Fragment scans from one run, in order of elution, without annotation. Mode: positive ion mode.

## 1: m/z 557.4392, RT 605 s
n|MZ|Relative intensity
1|86.0969|8
2|171.1329|8
3|229.0446|9
4|234.1540|8
5|459.2865|8
6|536.4861|8
7|554.5739|8
8|554.6449|11
9|555.5819|14
10|557.4387|100

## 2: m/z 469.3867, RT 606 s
n|MZ|Relative intensity
1|106.0552|8
2|121.1032|7
3|125.0572|7
4|195.1428|6
5|242.2874|10
6|284.8417|6
7|311.2918|6
8|349.7642|6
9|397.1956|6
10|469.3871|100

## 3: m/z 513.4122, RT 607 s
n|MZ|Relative intensity
1|89.0584|13
2|212.2379|13
3|219.2069|13
4|221.1418|12
5|256.2594|35
6|283.2625|16
7|335.2265|14
8|350.2255|13
9|470.4343|12
10|513.4133|100

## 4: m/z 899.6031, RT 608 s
n|MZ|Relative intensity
1|87.0522|14
2|203.1457|13
3|219.1733|52
4|220.1896|14
5|221.1773|17
6|233.1697|15
7|525.2382|14
8|665.0059|15
9|756.5411|14
10|899.5990|100

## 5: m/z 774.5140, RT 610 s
n|MZ|Relative intensity
1|131.0332|18
2|332.1466|33
3|334.1643|23
4|335.1785|19
5|350.1615|18
6|693.9880|17
7|714.4845|23
8|715.5018|16
9|772.4926|30
10|774.5136|100

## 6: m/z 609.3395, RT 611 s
n|MZ|Relative intensity
1|87.0474|17
2|115.0866|12
3|197.0800|14
4|264.2682|13
5|322.1679|19
6|425.3998|12
7|434.2907|10
8|607.3071|16
9|607.4081|16
10|609.3371|100

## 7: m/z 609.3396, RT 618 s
n|MZ|Relative intensity
1|111.1215|13
2|121.1031|13
3|264.2670|21
4|297.2083|12
5|495.2686|21
6|551.3319|14
7|552.3382|22
8|589.4570|22
9|607.4029|38
10|609.3355|100

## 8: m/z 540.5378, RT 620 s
n|MZ|Relative intensity
1|256.2620|22
2|264.2645|18
3|282.2778|46
4|283.2749|33
5|284.2957|32
6|311.2939|51
7|497.2786|100
8|498.2801|51
9|499.2816|24
10|540.5440|39

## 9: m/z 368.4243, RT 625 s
n|MZ|Relative intensity
1|125.0015|16
2|169.1027|16
3|170.7871|13
4|200.2234|15
5|221.1118|13
6|258.1549|15
7|267.2759|14
8|309.2115|13
9|324.3239|20
10|368.4251|100

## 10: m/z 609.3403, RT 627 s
n|MZ|Relative intensity
1|109.0982|19
2|163.1487|16
3|179.1162|18
4|237.2454|18
5|283.2780|17
6|299.3024|17
7|339.2870|21
8|607.3268|17
9|607.4015|22
10|609.3397|100

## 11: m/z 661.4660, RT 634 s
n|MZ|Relative intensity
1|260.1583|36
2|264.2693|19
3|265.2683|20
4|407.2896|15
5|489.3531|34
6|551.3312|16
7|552.3278|18
8|659.3522|15
9|659.5198|16
10|661.4609|100

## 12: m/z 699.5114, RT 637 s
n|MZ|Relative intensity
1|117.0931|21
2|157.1213|78
3|177.1191|37
4|184.0737|100
5|206.1374|33
6|215.1422|20
7|215.1633|21
8|233.1750|22
9|260.1648|20
10|697.6690|24

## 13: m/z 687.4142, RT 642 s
n|MZ|Relative intensity
1|161.1010|5
2|227.1260|5
3|239.2858|6
4|313.2804|6
5|549.4894|18
6|550.5018|6
7|617.5191|5
8|618.5181|7
9|685.4367|17
10|687.4157|100

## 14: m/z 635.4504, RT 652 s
n|MZ|Relative intensity
1|250.2447|14
2|264.2682|100
3|265.2717|28
4|282.2805|25
5|354.3691|17
6|523.3208|19
7|618.6185|10
8|633.4302|23
9|633.5107|12
10|635.4494|55

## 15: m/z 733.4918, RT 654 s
n|MZ|Relative intensity
1|99.0792|19
2|157.1219|19
3|184.0736|100
4|185.0806|13
5|235.1601|19
6|591.5308|22
7|730.5210|37
8|730.5914|14
9|731.5291|18
10|733.4911|20

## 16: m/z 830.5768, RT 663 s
n|MZ|Relative intensity
1|87.0445|13
2|252.2680|16
3|264.2822|19
4|305.9873|17
5|314.2274|17
6|769.2847|15
7|771.4917|17
8|826.5972|15
9|828.5594|14
10|830.5729|100

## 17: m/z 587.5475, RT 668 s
n|MZ|Relative intensity
1|145.1115|16
2|153.1680|21
3|179.0687|19
4|311.2886|16
5|425.7359|22
6|584.6078|21
7|585.3963|18
8|585.4925|19
9|585.5300|21
10|587.5487|100

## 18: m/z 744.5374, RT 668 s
n|MZ|Relative intensity
1|120.9667|26
2|167.0671|23
3|213.0816|24
4|252.1133|29
5|308.1519|34
6|603.5276|25
7|605.5494|100
8|619.5370|31
9|742.5331|25
10|742.5983|24

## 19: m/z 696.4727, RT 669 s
n|MZ|Relative intensity
1|188.1097|62
2|231.2009|91
3|243.1515|62
4|319.2119|67
5|415.2195|65
6|597.4672|67
7|677.4303|100
8|678.4287|79
9|693.4587|75
10|694.6422|80

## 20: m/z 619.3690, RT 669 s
n|MZ|Relative intensity
1|264.2684|100
2|264.2940|18
3|265.2728|19
4|290.9263|18
5|380.3315|18
6|457.9884|22
7|477.9898|21
8|540.0046|54
9|616.5764|22
10|619.3679|44

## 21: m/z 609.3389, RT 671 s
n|MZ|Relative intensity
1|206.1341|13
2|207.0999|19
3|250.2594|16
4|282.2774|20
5|294.2241|13
6|352.2704|13
7|371.1720|14
8|387.3137|14
9|407.3017|14
10|609.3399|100

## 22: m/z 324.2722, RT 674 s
n|MZ|Relative intensity
1|94.0679|9
2|112.0200|18
3|168.0856|14
4|180.0856|8
5|184.1012|8
6|208.0819|9
7|209.1184|9
8|263.1451|8
9|305.1732|8
10|324.2726|100

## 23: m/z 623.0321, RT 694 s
n|MZ|Relative intensity
1|115.0863|42
2|264.2697|48
3|351.3013|55
4|369.3133|35
5|370.3120|24
6|495.2572|25
7|551.3282|69
8|607.3924|64
9|608.3870|29
10|623.0345|100

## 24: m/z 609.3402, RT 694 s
n|MZ|Relative intensity
1|273.1845|13
2|337.2848|13
3|383.1395|13
4|384.1378|13
5|439.2006|24
6|495.2639|20
7|496.2717|14
8|551.3289|17
9|607.4813|11
10|609.3397|100

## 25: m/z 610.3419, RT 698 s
n|MZ|Relative intensity
1|87.0430|44
2|109.1024|46
3|284.8148|46
4|311.2883|55
5|439.2074|78
6|475.2840|60
7|563.3252|47
8|585.5833|49
9|608.3315|51
10|610.3443|100

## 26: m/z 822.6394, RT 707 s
n|MZ|Relative intensity
1|108.9778|15
2|195.1481|16
3|241.1127|16
4|252.2675|16
5|738.5396|14
6|766.5767|20
7|818.6359|19
8|820.5430|35
9|821.0533|17
10|822.6415|100

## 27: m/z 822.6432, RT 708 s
n|MZ|Relative intensity
1|157.1169|13
2|177.1146|16
3|242.2780|15
4|366.1684|15
5|488.3606|16
6|531.3969|13
7|657.4606|13
8|660.5786|13
9|727.8076|14
10|822.6398|100

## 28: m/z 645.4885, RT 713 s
n|MZ|Relative intensity
1|115.0853|16
2|137.0675|24
3|262.2511|19
4|348.3306|17
5|415.2612|17
6|479.2706|19
7|576.4926|100
8|577.5024|16
9|608.4224|56
10|643.3901|50

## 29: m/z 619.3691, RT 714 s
n|MZ|Relative intensity
1|126.0931|24
2|141.0691|26
3|247.9358|42
4|264.2702|58
5|331.9517|37
6|477.9906|40
7|540.0063|97
8|558.0115|100
9|595.8790|24
10|619.3666|68

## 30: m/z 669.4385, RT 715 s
n|MZ|Relative intensity
1|184.8954|9
2|228.2030|9
3|264.2625|12
4|282.2770|9
5|352.2967|10
6|411.3599|9
7|474.3206|10
8|667.5297|11
9|667.5654|9
10|669.4390|100

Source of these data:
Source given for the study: Homo sapiens
Instrument: maXis
Preparation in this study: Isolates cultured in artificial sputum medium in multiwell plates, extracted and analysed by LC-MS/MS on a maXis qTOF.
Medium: artificial sputum medium
Material: culture
Dataset: CF Strains ASM Media
Tags: Cystic Fibrosis, isolates, pathogen
